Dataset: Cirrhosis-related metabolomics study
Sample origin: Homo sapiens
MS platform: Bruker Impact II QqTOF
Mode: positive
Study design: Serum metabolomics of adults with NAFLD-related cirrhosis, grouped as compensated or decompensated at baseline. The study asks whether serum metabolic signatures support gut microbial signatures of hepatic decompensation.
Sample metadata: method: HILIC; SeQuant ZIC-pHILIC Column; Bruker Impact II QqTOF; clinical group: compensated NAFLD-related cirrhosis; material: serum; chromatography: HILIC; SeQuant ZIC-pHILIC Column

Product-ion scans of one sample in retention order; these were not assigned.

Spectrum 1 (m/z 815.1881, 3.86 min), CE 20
medium (5-25%) at m/z 117.0941, 145.1270, 159.1430, 161.1223, 177.1192.
strong (25-60%) at m/z 89.0630, 103.0796, 133.0899, 147.1075, 584.2681, 663.4619.
very strong (above 60% of base peak) at m/z 583.2624.

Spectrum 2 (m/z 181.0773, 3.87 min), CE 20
medium (5-25%) at m/z 69.0471, 110.0753, 124.0544, 139.0672, 140.0741.
strong (25-60%) at m/z 138.0706.
very strong (above 60% of base peak) at m/z 108.0479, 181.0778.

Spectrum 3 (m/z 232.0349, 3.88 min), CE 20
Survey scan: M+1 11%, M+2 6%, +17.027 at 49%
weak (below 5%) at m/z 92.0533, 93.0372, 108.0485, 111.0667, 196.1391.
medium (5-25%) at m/z 153.0795, 214.1488, 232.0331.
very strong (above 60% of base peak) at m/z 110.0641, 152.0752.

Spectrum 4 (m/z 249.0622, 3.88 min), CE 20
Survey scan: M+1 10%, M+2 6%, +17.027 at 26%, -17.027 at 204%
weak (below 5%) at m/z 108.0486, 111.0673, 126.0588, 168.0695, 233.0355, 234.0298.
medium (5-25%) at m/z 100.0793, 153.0788.
strong (25-60%) at m/z 110.0638, 232.0332.
very strong (above 60% of base peak) at m/z 152.0750.

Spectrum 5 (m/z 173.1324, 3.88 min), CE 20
strong (25-60%) at m/z 72.0837, 100.0785, 131.1220.
very strong (above 60% of base peak) at m/z 114.0953.

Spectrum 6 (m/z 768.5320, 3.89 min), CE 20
medium (5-25%) at m/z 87.0464, 101.0633, 101.1008, 129.0947, 131.1113, 145.1266, 159.1416, 266.0846.
strong (25-60%) at m/z 133.0901, 147.1052, 177.1171, 191.1335, 249.0569, 333.1496.
very strong (above 60% of base peak) at m/z 89.0628, 103.0785.

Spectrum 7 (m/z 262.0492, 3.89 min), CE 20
medium (5-25%) at m/z 114.0696, 140.0746, 168.0706, 248.0268.
strong (25-60%) at m/z 152.0760, 232.0331.
very strong (above 60% of base peak) at m/z 108.0477, 182.0872.

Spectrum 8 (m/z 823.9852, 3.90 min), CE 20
strong (25-60%) at m/z 101.0997, 145.1266, 147.1059, 177.1148, 191.1344, 205.1491, 249.0590, 266.0869, 821.5759.
very strong (above 60% of base peak) at m/z 89.0633, 103.0783, 133.0898.

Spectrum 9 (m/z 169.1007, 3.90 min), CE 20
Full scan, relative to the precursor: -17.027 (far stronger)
medium (5-25%) at m/z 93.0377, 111.0663, 153.0783.
very strong (above 60% of base peak) at m/z 110.0638, 152.0751.

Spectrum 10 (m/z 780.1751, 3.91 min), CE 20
medium (5-25%) at m/z 87.0832, 101.0629, 117.0951, 282.0828, 417.1514, 513.1087, 514.1363.
strong (25-60%) at m/z 103.0789, 133.0906, 147.1067, 177.1166, 191.1333, 232.0338, 266.0872, 433.1469, 497.1085.
very strong (above 60% of base peak) at m/z 89.0629, 249.0600.

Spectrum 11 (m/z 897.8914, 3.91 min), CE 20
strong (25-60%) at m/z 103.0779, 133.0903, 147.1066, 514.1335, 653.1721, 653.6640, 762.1815.
very strong (above 60% of base peak) at m/z 89.0626, 249.0599, 266.0861, 497.1067.

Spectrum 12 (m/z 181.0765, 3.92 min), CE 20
weak (below 5%) at m/z 137.0855, 140.0748.
medium (5-25%) at m/z 67.0315, 69.0479, 96.0593, 110.0751, 124.0545, 139.0678.
strong (25-60%) at m/z 108.0483, 138.0707.
very strong (above 60% of base peak) at m/z 181.0774.

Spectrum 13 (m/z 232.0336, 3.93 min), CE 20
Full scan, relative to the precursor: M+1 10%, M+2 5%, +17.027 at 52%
weak (below 5%) at m/z 93.0370, 108.0481, 111.0673, 214.1490.
medium (5-25%) at m/z 153.0787, 232.0329.
strong (25-60%) at m/z 110.0639.
very strong (above 60% of base peak) at m/z 152.0752.

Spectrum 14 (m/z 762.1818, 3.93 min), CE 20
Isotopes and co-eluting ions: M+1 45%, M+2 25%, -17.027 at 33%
medium (5-25%) at m/z 89.0629, 103.0794, 133.0903, 147.1062, 152.0746, 267.0883, 383.0956, 418.1522, 498.1111, 499.1096, 515.1373.
strong (25-60%) at m/z 232.0330, 400.1242, 417.1508, 514.1355.
very strong (above 60% of base peak) at m/z 249.0594, 266.0861, 497.1088.

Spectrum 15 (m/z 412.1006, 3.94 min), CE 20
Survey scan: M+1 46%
strong (25-60%) at m/z 152.0750, 182.0857.
very strong (above 60% of base peak) at m/z 181.0764.

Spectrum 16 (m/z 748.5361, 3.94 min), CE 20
medium (5-25%) at m/z 73.0680, 87.0836, 117.0939, 159.1425, 177.1164, 191.1323, 205.1482, 266.0855.
strong (25-60%) at m/z 103.0795, 133.0907, 147.1065, 249.0590.
very strong (above 60% of base peak) at m/z 89.0631.

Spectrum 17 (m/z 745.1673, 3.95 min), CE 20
medium (5-25%) at m/z 73.0315, 87.0836, 101.0636, 101.0996, 115.1154, 129.0954, 159.1432, 177.1159, 333.1511.
strong (25-60%) at m/z 147.1067, 191.1330, 266.0854, 417.1481, 497.1095.
very strong (above 60% of base peak) at m/z 89.0630, 103.0789, 133.0897, 249.0590.

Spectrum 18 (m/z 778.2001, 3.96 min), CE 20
medium (5-25%) at m/z 152.0757, 191.1331, 416.1203, 447.1619, 530.1348.
strong (25-60%) at m/z 103.0793, 133.0900, 147.1056, 232.0333, 265.0559, 282.0799, 417.1514, 433.1459, 497.1106, 513.1088.
very strong (above 60% of base peak) at m/z 89.0629, 249.0594, 266.0862.

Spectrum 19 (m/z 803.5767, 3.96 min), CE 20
medium (5-25%) at m/z 73.0314, 87.0473, 117.0946, 145.1270, 159.1446, 177.1171, 191.1317, 235.1603.
strong (25-60%) at m/z 101.0995, 103.0791, 133.0901, 147.1056.
very strong (above 60% of base peak) at m/z 89.0633.

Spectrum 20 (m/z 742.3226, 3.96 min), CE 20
medium (5-25%) at m/z 87.0472, 87.0846, 101.1002, 129.0947, 145.1270, 161.1215, 191.1323, 205.1485, 333.1527.
strong (25-60%) at m/z 103.0787, 147.1053, 177.1189, 249.0597, 266.0864, 417.1524, 497.1077.
very strong (above 60% of base peak) at m/z 89.0634, 133.0912.

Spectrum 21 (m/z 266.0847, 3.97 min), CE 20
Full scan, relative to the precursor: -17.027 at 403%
weak (below 5%) at m/z 114.0702, 126.0595, 145.0538, 168.0708, 234.0295, 248.0287.
medium (5-25%) at m/z 110.0639, 153.0788, 233.0361.
very strong (above 60% of base peak) at m/z 152.0750, 232.0332.

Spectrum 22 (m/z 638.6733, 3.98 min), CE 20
medium (5-25%) at m/z 133.0908, 152.0750, 301.1243, 400.1241, 417.1551, 497.1103, 514.1407.
strong (25-60%) at m/z 89.0630, 181.0774, 232.0333, 266.0861.
very strong (above 60% of base peak) at m/z 249.0594.

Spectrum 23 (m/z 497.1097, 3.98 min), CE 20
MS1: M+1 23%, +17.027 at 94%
medium (5-25%) at m/z 152.0761.
strong (25-60%) at m/z 266.0870.
very strong (above 60% of base peak) at m/z 232.0328, 249.0595.

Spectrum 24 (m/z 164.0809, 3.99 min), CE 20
very strong (above 60% of base peak) at m/z 100.0794.

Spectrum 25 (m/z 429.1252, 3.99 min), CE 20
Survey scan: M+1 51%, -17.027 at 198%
weak (below 5%) at m/z 135.0863, 234.0293, 314.2826, 415.2246.
medium (5-25%) at m/z 119.0890, 152.0752, 155.0141, 182.0820, 233.0359, 249.0596, 313.2791, 393.2457.
very strong (above 60% of base peak) at m/z 181.0770, 232.0329.

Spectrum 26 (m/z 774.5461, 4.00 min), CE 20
medium (5-25%) at m/z 117.0956, 152.0764, 177.1162, 232.0343, 416.1203.
strong (25-60%) at m/z 103.0793, 147.1060, 191.1342, 265.0558, 282.0796, 433.1455, 497.1054, 513.1031, 530.1323.
very strong (above 60% of base peak) at m/z 89.0633, 133.0903, 249.0598, 266.0865.

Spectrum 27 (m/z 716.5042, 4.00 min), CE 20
medium (5-25%) at m/z 87.0466, 87.0838, 101.0631, 101.1006, 115.1150, 117.0949, 145.1263, 159.1425, 161.1228, 177.1177, 191.1317, 450.3300.
strong (25-60%) at m/z 147.1064.
very strong (above 60% of base peak) at m/z 89.0629, 103.0789, 133.0904.

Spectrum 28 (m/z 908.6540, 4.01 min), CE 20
strong (25-60%) at m/z 103.0799, 629.5442.
very strong (above 60% of base peak) at m/z 89.0628, 133.0900, 249.0591, 266.0868, 628.5469.

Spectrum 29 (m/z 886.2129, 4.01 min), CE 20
strong (25-60%) at m/z 205.1501, 232.0321, 400.1246, 417.1527, 514.1372, 638.6616, 762.1862.
very strong (above 60% of base peak) at m/z 89.0630, 133.0898, 249.0600, 266.0851, 497.1081, 638.1598.

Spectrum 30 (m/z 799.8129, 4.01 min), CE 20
medium (5-25%) at m/z 101.0642, 117.0950, 177.1179.
strong (25-60%) at m/z 101.0989, 103.0793, 147.1064, 191.1338.
very strong (above 60% of base peak) at m/z 89.0629, 133.0902.

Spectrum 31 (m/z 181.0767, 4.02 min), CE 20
weak (below 5%) at m/z 96.0479, 96.0592, 108.0600, 122.0640, 123.0468, 125.0573, 137.0877, 139.0681, 142.0669, 163.0664.
medium (5-25%) at m/z 67.0318, 69.0474, 83.0639, 108.0483, 110.0754.
strong (25-60%) at m/z 124.0549, 138.0707.
very strong (above 60% of base peak) at m/z 181.0772.

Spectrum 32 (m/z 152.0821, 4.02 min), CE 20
weak (below 5%) at m/z 82.0684, 93.0597, 111.0477, 121.0440, 134.0645.
medium (5-25%) at m/z 65.0415, 92.0528, 93.0368, 109.0567, 111.0674.
very strong (above 60% of base peak) at m/z 110.0639.

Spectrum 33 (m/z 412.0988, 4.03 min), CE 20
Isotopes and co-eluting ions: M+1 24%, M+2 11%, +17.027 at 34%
medium (5-25%) at m/z 152.0762, 182.0835, 248.0276.
very strong (above 60% of base peak) at m/z 181.0769.

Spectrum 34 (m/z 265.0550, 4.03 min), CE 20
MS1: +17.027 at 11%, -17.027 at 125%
weak (below 5%) at m/z 108.0484, 126.0591, 234.0313.
medium (5-25%) at m/z 110.0636, 153.0788, 168.0702, 233.0341, 248.0266.
very strong (above 60% of base peak) at m/z 152.0749, 232.0327.

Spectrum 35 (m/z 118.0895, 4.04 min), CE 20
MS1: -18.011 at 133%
very strong (above 60% of base peak) at m/z 76.0784, 100.0787.

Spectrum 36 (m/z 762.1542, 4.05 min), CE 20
medium (5-25%) at m/z 147.1072, 152.0761, 177.1172, 191.1328, 250.0618, 418.1530, 498.1080, 499.1082.
strong (25-60%) at m/z 89.0630, 103.0787, 133.0901, 232.0322, 400.1239, 417.1498, 514.1349.
very strong (above 60% of base peak) at m/z 249.0596, 266.0860, 497.1072.

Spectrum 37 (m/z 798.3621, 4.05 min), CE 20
medium (5-25%) at m/z 73.0673, 87.0477, 87.0842, 101.0627, 115.1145, 117.0964, 159.1416, 249.0642.
strong (25-60%) at m/z 101.1006, 103.0791, 147.1053, 177.1162, 191.1328.
very strong (above 60% of base peak) at m/z 89.0629, 133.0900.

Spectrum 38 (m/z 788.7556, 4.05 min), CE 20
medium (5-25%) at m/z 101.0991, 117.0933, 159.1419, 527.1185.
strong (25-60%) at m/z 87.0828, 145.1266, 147.1053, 177.1172, 191.1326, 205.1488, 249.0594, 266.0837, 333.1492, 447.1657, 497.1094.
very strong (above 60% of base peak) at m/z 89.0627, 103.0792, 133.0904.

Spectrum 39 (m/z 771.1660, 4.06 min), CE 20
medium (5-25%) at m/z 87.0474, 87.0832, 101.0640, 101.1004, 117.0930, 129.0956, 161.1229.
strong (25-60%) at m/z 103.0790, 147.1056, 159.1431, 177.1172, 191.1343, 232.0343, 249.0592, 266.0860, 333.1510.
very strong (above 60% of base peak) at m/z 89.0631, 133.0901.

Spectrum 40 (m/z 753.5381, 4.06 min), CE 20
medium (5-25%) at m/z 73.0676, 87.0465, 87.0837, 101.0631, 101.1009, 131.1103, 145.1264, 159.1431, 177.1177, 232.0325, 266.0858, 417.1519.
strong (25-60%) at m/z 147.1060, 191.1343, 249.0607.
very strong (above 60% of base peak) at m/z 89.0629, 103.0790, 133.0902.

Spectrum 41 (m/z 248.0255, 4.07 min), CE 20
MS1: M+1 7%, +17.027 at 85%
weak (below 5%) at m/z 111.0672, 233.0369, 248.0282.
medium (5-25%) at m/z 108.0478, 126.0586, 134.0642, 153.0798, 168.0704.
strong (25-60%) at m/z 110.0638, 232.0327.
very strong (above 60% of base peak) at m/z 152.0753.

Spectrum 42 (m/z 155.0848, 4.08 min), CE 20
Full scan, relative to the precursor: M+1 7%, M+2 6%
medium (5-25%) at m/z 67.0321, 110.0641, 153.0797.
strong (25-60%) at m/z 70.0679, 82.0682, 100.0790, 111.0670.
very strong (above 60% of base peak) at m/z 109.0794, 128.0743.

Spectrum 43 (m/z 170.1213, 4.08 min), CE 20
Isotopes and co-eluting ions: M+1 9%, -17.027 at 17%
very strong (above 60% of base peak) at m/z 152.0746.

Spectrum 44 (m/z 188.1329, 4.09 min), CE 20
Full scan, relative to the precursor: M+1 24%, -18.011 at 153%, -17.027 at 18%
very strong (above 60% of base peak) at m/z 125.1011.

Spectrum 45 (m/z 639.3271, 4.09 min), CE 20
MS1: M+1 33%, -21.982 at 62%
medium (5-25%) at m/z 89.0629, 103.0799, 133.0905, 152.0752, 182.0821, 232.0337, 249.0587.
very strong (above 60% of base peak) at m/z 181.0767.

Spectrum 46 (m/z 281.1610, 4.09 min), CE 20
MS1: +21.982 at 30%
medium (5-25%) at m/z 125.0499, 126.0596, 167.0613, 169.0726, 249.0292.
strong (25-60%) at m/z 108.0483, 182.0852, 262.0439.
very strong (above 60% of base peak) at m/z 168.0703, 248.0282.

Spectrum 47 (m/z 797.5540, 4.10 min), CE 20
medium (5-25%) at m/z 73.0673, 87.0842, 115.1153, 117.0952, 159.1434, 583.2628.
strong (25-60%) at m/z 87.0464, 101.0632, 101.0997, 147.1058, 177.1169, 191.1322.
very strong (above 60% of base peak) at m/z 89.0633, 103.0788, 133.0905.

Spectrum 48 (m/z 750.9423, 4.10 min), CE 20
medium (5-25%) at m/z 73.0674, 87.0835, 101.0636, 101.0994, 115.1155, 129.0954, 131.1105, 145.1263, 159.1436, 161.1223, 177.1170, 249.0591, 249.1752.
strong (25-60%) at m/z 103.0792, 147.1059, 191.1334.
very strong (above 60% of base peak) at m/z 89.0628, 133.0902.

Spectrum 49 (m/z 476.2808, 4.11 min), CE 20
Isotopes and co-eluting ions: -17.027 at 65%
strong (25-60%) at m/z 98.9871, 155.0151, 173.0248, 269.2326, 288.2444, 441.2470, 459.2584.
very strong (above 60% of base peak) at m/z 287.2404, 361.2791.

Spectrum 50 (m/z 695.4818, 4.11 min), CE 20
medium (5-25%) at m/z 87.0470, 101.0629, 101.0988, 117.0945, 177.1163, 191.1337, 451.3316, 467.3546.
strong (25-60%) at m/z 103.0787, 133.0902, 147.1057, 181.0778, 414.3069, 432.3156.
very strong (above 60% of base peak) at m/z 89.0634, 450.3295.

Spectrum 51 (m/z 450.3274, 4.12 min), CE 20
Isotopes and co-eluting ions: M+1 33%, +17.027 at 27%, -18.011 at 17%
medium (5-25%) at m/z 76.0427, 95.0893, 155.0151, 158.0843, 173.0266, 263.2411, 321.2637, 338.2833, 339.2746, 339.2927, 417.2487, 419.2646, 433.3219, 450.3269.
strong (25-60%) at m/z 337.2794, 415.3113, 432.3173.
very strong (above 60% of base peak) at m/z 414.3080.

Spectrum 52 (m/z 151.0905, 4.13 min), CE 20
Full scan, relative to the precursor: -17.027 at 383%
weak (below 5%) at m/z 109.0564, 111.0672, 121.0432.
medium (5-25%) at m/z 65.0412, 82.0680, 92.0526, 93.0367.
very strong (above 60% of base peak) at m/z 110.0635.

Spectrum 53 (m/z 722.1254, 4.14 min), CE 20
medium (5-25%) at m/z 85.0681, 87.0478, 87.0840, 101.0623, 101.0987, 129.0955, 145.1265, 159.1434, 161.1222, 177.1173, 205.1470, 266.0868.
strong (25-60%) at m/z 103.0792, 147.1051, 191.1324.
very strong (above 60% of base peak) at m/z 89.0630, 133.0900.

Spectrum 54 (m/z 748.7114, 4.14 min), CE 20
medium (5-25%) at m/z 87.0473, 101.0631, 101.0993, 117.0953, 129.0949, 131.1098, 159.1452, 177.1183, 191.1335, 205.1473, 249.0596.
strong (25-60%) at m/z 103.0788, 147.1063.
very strong (above 60% of base peak) at m/z 89.0632, 133.0901.

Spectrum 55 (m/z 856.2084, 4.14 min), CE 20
strong (25-60%) at m/z 103.0787, 145.1279, 147.1064, 191.1340, 205.1491, 414.3044, 432.3172, 450.3296, 577.5245.
very strong (above 60% of base peak) at m/z 89.0631, 133.0894.

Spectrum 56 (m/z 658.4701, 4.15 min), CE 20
medium (5-25%) at m/z 152.0759, 181.0787, 394.2518, 562.3250.
strong (25-60%) at m/z 89.0632, 103.0783, 133.0905, 147.1056, 313.2833, 411.2604, 428.2831.
very strong (above 60% of base peak) at m/z 393.2468.

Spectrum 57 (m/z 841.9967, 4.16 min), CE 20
medium (5-25%) at m/z 87.0473, 159.1432.
strong (25-60%) at m/z 87.0837, 101.0627, 101.0996, 103.0793, 129.0947, 131.1115, 147.1067, 177.1164, 181.0768, 191.1327.
very strong (above 60% of base peak) at m/z 89.0628, 133.0906.

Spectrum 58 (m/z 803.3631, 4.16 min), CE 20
medium (5-25%) at m/z 101.0627, 117.0947, 161.1211, 205.1497, 393.2466.
strong (25-60%) at m/z 87.0464, 87.0832, 147.1064, 177.1161, 191.1318.
very strong (above 60% of base peak) at m/z 89.0625, 103.0785, 133.0897.

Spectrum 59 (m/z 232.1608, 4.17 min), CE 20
weak (below 5%) at m/z 92.0531, 93.0366, 93.0734, 108.0483, 111.0677, 153.0943, 163.0788, 196.1382.
medium (5-25%) at m/z 134.0653, 135.0837, 153.0783, 199.1015, 214.1482.
very strong (above 60% of base peak) at m/z 110.0638, 152.0754.

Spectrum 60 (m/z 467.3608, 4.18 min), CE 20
medium (5-25%) at m/z 181.0768, 195.1434, 339.2746, 433.3190, 451.3326.
strong (25-60%) at m/z 415.3122, 432.3177, 450.3305.
very strong (above 60% of base peak) at m/z 414.3067.

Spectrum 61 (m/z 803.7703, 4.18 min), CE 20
medium (5-25%) at m/z 73.0311, 101.0625, 101.0999, 115.1161, 117.0952, 159.1421, 191.1315, 205.1479.
strong (25-60%) at m/z 103.0787, 133.0901, 145.1275, 147.1062, 177.1162.
very strong (above 60% of base peak) at m/z 89.0629.

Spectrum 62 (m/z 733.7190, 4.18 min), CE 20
medium (5-25%) at m/z 87.0479, 87.0836, 101.0631, 117.0952, 129.0949, 177.1169, 235.1592, 249.1741, 301.1259.
strong (25-60%) at m/z 103.0789, 147.1055, 191.1335.
very strong (above 60% of base peak) at m/z 89.0629, 133.0906.

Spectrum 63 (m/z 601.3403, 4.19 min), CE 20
medium (5-25%) at m/z 342.3175, 432.3204, 583.3364.
strong (25-60%) at m/z 152.0749, 414.3073.
very strong (above 60% of base peak) at m/z 341.3111.

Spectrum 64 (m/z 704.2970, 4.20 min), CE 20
medium (5-25%) at m/z 85.0675, 87.0474, 87.0837, 101.1006, 177.1155, 191.1324, 361.2795, 441.2442.
strong (25-60%) at m/z 101.0624, 103.0789, 147.1058, 287.2418, 459.2596, 476.2829.
very strong (above 60% of base peak) at m/z 89.0630, 133.0901.

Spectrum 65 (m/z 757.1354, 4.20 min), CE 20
medium (5-25%) at m/z 73.0677, 87.0469, 87.0842, 101.0632, 101.0991, 115.1157, 131.1106, 159.1426, 161.1195, 177.1170, 205.1491, 249.1738.
strong (25-60%) at m/z 103.0786, 147.1053, 184.0778, 191.1319.
very strong (above 60% of base peak) at m/z 89.0631, 133.0896.

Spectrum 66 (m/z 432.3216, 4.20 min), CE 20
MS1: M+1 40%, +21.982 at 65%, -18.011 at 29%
strong (25-60%) at m/z 135.0839, 182.0805, 184.0557, 229.1487, 232.0320, 337.2772, 378.1010, 415.2181.
very strong (above 60% of base peak) at m/z 119.0890, 181.0764, 414.3057.

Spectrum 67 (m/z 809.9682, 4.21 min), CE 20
medium (5-25%) at m/z 87.0466, 87.0836, 101.1000, 115.1155, 117.0946, 129.0941, 131.1105, 177.1158, 184.0775, 191.1334, 807.5671.
strong (25-60%) at m/z 103.0793, 147.1063.
very strong (above 60% of base peak) at m/z 89.0630, 133.0898, 583.2632.

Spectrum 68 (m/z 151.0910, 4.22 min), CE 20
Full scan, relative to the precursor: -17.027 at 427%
medium (5-25%) at m/z 65.0412, 92.0541, 93.0371, 134.0645.
very strong (above 60% of base peak) at m/z 110.0635.

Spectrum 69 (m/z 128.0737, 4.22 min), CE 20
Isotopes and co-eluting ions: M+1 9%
very strong (above 60% of base peak) at m/z 70.0680, 100.0796.

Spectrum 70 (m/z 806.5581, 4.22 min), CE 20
medium (5-25%) at m/z 87.0468, 87.0840, 101.0991, 117.0939, 131.1112, 145.1267, 159.1431, 184.0792, 191.1343, 205.1487.
strong (25-60%) at m/z 101.0629, 103.0783, 147.1056, 177.1161.
very strong (above 60% of base peak) at m/z 89.0629, 133.0898.

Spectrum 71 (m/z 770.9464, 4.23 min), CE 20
medium (5-25%) at m/z 87.0474, 87.0837, 101.0627, 101.0995, 115.1157, 117.0951, 145.1263, 159.1436, 161.1216, 177.1175, 191.1330, 205.1485, 249.1756.
strong (25-60%) at m/z 103.0794, 147.1067, 333.1525.
very strong (above 60% of base peak) at m/z 89.0627, 133.0897.

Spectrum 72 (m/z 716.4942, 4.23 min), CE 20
medium (5-25%) at m/z 87.0472, 87.0832, 101.0631, 101.0997, 432.3162.
strong (25-60%) at m/z 103.0791, 145.1272, 147.1060, 177.1170, 191.1323, 450.3298.
very strong (above 60% of base peak) at m/z 89.0632, 133.0895.

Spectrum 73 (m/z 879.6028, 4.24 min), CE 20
strong (25-60%) at m/z 101.0993, 103.0792, 117.0955, 131.1086, 147.1062, 191.1333, 601.5319, 604.5482.
very strong (above 60% of base peak) at m/z 89.0629, 133.0905, 603.5397.

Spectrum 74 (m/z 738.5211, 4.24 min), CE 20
medium (5-25%) at m/z 73.0681, 87.0474, 101.0627, 101.0995, 115.1156, 145.1262, 161.1215, 177.1157, 301.1243, 333.1503.
strong (25-60%) at m/z 147.1066, 191.1327.
very strong (above 60% of base peak) at m/z 89.0632, 103.0794, 133.0898.
